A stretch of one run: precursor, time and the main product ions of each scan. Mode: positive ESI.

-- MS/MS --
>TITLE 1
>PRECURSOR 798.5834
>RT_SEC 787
m/e  relative abundance %
113.132  2.3
149.023  21.7
167.033  7.6
261.148  6.2
279.159  8.0
391.283  100.0
798.580  19.7

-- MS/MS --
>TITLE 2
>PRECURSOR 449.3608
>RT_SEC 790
m/e  relative abundance %
59.063  100.0
389.058  2.5

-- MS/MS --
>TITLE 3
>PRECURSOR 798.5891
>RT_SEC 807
m/e  relative abundance %
113.133  2.7
149.023  22.2
167.034  7.1
261.147  4.1
279.160  9.4
391.283  100.0
408.316  2.5
798.586  18.1

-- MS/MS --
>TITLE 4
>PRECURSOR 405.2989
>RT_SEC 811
m/e  relative abundance %
88.112  17.2
98.976  3.8
149.023  100.0
164.953  7.4
222.909  5.8
240.967  6.0
241.023  26.9
259.032  41.9
278.992  12.9
284.923  6.5
284.954  13.0
300.926  26.8
302.947  36.9
303.019  6.7
344.992  7.2
345.121  7.2
345.224  3.6
387.284  7.6

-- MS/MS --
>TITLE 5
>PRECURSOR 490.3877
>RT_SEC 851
m/e  relative abundance %
83.085  2.2
88.113  7.3
100.113  29.1
360.023  5.5
371.240  100.0
455.327  5.2
490.384  35.4

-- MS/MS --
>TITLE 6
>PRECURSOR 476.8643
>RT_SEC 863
m/e  relative abundance %
88.115  7.1
89.061  26.2
133.087  24.7
177.112  3.4
459.276  100.0

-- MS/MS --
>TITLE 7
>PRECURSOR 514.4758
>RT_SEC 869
m/e  relative abundance %
88.113  100.0
102.127  8.8
116.142  3.3
289.959  13.9
371.170  5.9
454.184  15.2
497.333  2.3
514.476  60.1

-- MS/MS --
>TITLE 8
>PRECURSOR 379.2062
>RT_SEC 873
m/e  relative abundance %
149.024  31.6
154.932  5.1
172.945  5.4
214.954  100.0
230.942  6.2
232.968  14.6
256.964  16.4
257.001  16.4
258.942  19.8
258.955  6.6
258.967  20.8
274.978  9.0
275.008  17.0
276.975  4.5
300.882  9.5
318.977  18.3
318.999  25.6
319.045  4.9

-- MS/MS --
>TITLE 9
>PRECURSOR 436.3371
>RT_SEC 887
m/e  relative abundance %
88.115  23.7
102.127  40.8
149.024  96.6
167.034  17.4
213.937  61.6
221.007  27.5
229.933  35.7
263.053  43.7
271.938  22.2
271.976  100.0
289.954  11.5
289.987  88.9
373.986  26.1
376.015  39.2
401.219  20.2
401.285  27.0
419.309  62.1
436.335  70.3

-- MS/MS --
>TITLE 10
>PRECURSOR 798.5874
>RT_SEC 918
m/e  relative abundance %
113.132  2.9
149.023  23.1
167.033  7.0
261.148  4.8
279.158  10.9
391.282  100.0
798.584  20.7

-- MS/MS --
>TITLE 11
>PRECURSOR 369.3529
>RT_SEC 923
m/e  relative abundance %
95.087  2.1
109.101  2.1
133.101  2.5
135.117  3.8
147.116  7.1
149.133  3.0
161.131  6.2
164.954  19.3
182.965  8.0
192.959  7.0
215.180  2.8
221.007  3.5
266.979  92.6
309.023  2.4
311.128  3.8
327.079  2.3
352.198  3.7
369.351  100.0

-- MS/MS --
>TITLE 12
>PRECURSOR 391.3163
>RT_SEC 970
m/e  relative abundance %
71.087  2.7
113.133  2.5
149.024  100.0
167.034  12.8
279.158  6.4

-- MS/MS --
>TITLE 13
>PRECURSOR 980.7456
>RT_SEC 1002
m/e  relative abundance %
291.232  9.1
655.488  13.6
963.722  100.0
980.750  22.5

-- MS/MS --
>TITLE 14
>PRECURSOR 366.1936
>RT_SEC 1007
m/e  relative abundance %
88.113  34.7
201.045  15.1
220.968  2.2
279.092  100.0
325.142  4.1
366.192  11.5

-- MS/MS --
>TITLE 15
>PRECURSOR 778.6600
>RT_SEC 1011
m/e  relative abundance %
116.144  2.4
209.011  4.5
221.047  12.1
237.041  9.2
239.060  3.0
253.039  3.4
461.291  3.1
473.327  16.2
479.302  3.5
489.321  2.9
491.338  19.7
507.330  2.9
725.609  3.7
731.581  5.1
743.618  100.0
760.651  3.5
761.629  26.6
778.654  76.7

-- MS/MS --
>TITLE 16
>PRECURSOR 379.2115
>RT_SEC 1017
m/e  relative abundance %
149.023  36.7
172.941  6.6
214.931  3.7
214.952  100.0
232.964  32.5
256.961  20.1
257.001  33.1
258.882  6.0
258.938  10.1
258.964  63.4
275.007  2.1
275.017  6.2
276.981  9.4
300.881  8.7
318.954  8.9
319.015  42.5
319.194  11.2

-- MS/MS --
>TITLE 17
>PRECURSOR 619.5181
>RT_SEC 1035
m/e  relative abundance %
88.114  6.5
89.116  1.1
228.268  2.6
229.274  2.3
413.270  1.6
522.472  1.7
532.403  1.8
537.393  39.9
559.261  5.0
619.520  100.0

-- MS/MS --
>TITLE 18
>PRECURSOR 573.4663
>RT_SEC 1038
m/e  relative abundance %
59.063  33.5
88.114  2.3
182.193  5.6
413.260  5.0
453.179  5.3
513.162  6.6
513.198  6.1
513.248  1.9
556.342  1.0
573.461  100.0

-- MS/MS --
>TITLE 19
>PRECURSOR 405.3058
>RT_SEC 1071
m/e  relative abundance %
149.023  15.2
164.920  89.0
164.953  10.1
194.925  7.3
198.895  6.5
238.915  25.2
240.904  16.2
240.944  10.1
258.914  6.3
258.954  14.7
284.865  26.5
300.836  4.5
302.969  18.2
302.992  4.6
344.881  12.1
344.939  19.4
364.882  5.0
405.310  100.0

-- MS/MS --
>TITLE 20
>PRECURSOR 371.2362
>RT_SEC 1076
m/e  relative abundance %
59.063  12.3
166.952  5.4
194.952  2.8
194.960  6.5
249.043  7.3
250.866  4.2
251.008  3.2
266.990  4.3
268.896  4.4
268.975  37.1
310.954  3.5
310.975  3.5
311.036  4.4
326.005  9.0
352.909  5.0
354.201  7.2
354.227  3.8
371.238  100.0

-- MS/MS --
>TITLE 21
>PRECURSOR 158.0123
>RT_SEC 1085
m/e  relative abundance %
54.990  10.9
56.967  11.5
71.954  4.8
80.980  6.5
98.980  100.0
115.051  2.2
116.984  13.1
140.000  10.9
158.010  5.2

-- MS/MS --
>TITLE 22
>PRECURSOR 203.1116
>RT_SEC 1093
m/e  relative abundance %
82.999  57.0
84.000  4.3
101.010  100.0
101.951  4.7
101.983  3.5
111.001  7.8
117.078  3.8
119.020  27.3
143.018  26.3
143.054  32.1
144.018  2.8
144.058  5.6
161.031  14.8
161.067  24.2
161.966  3.0
170.104  9.1
203.114  13.8

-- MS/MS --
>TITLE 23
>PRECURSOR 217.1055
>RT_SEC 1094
m/e  relative abundance %
54.990  4.3
56.974  12.3
71.957  5.0
97.992  22.5
98.977  71.7
122.109  8.6
129.072  4.4
136.122  2.3
154.079  4.8
155.071  20.6
156.933  9.8
157.005  7.3
157.017  26.4
158.014  22.9
173.076  12.8
173.088  5.1
201.138  22.1
217.109  100.0

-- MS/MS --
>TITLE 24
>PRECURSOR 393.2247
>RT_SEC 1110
m/e  relative abundance %
115.077  3.7
149.024  100.0
150.026  16.8
151.031  4.2
156.944  10.0
167.035  7.4
183.018  3.1
212.919  5.0
216.950  13.5
226.953  5.2
261.150  3.7
270.944  7.5
272.935  22.7
272.963  5.7
288.975  5.8
290.918  9.8
332.977  12.5
374.937  25.5

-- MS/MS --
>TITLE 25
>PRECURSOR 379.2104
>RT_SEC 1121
m/e  relative abundance %
98.976  2.2
149.023  9.3
154.932  4.1
172.942  12.7
196.943  5.4
198.959  2.1
214.953  100.0
216.952  2.3
232.963  24.1
256.965  26.6
257.001  7.5
258.958  21.1
274.974  7.7
275.011  13.5
276.955  7.4
276.979  2.8
319.000  7.2

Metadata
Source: Homo sapiens
Study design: Plasma lipidomics of patients with metabolic syndrome across several clinic visits, compared with control subjects. Pooled plasma, experiment pools and lipid standards serve as quality controls.
This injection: time: visit 3; material: plasma; clinical group: metabolic syndrome
Study: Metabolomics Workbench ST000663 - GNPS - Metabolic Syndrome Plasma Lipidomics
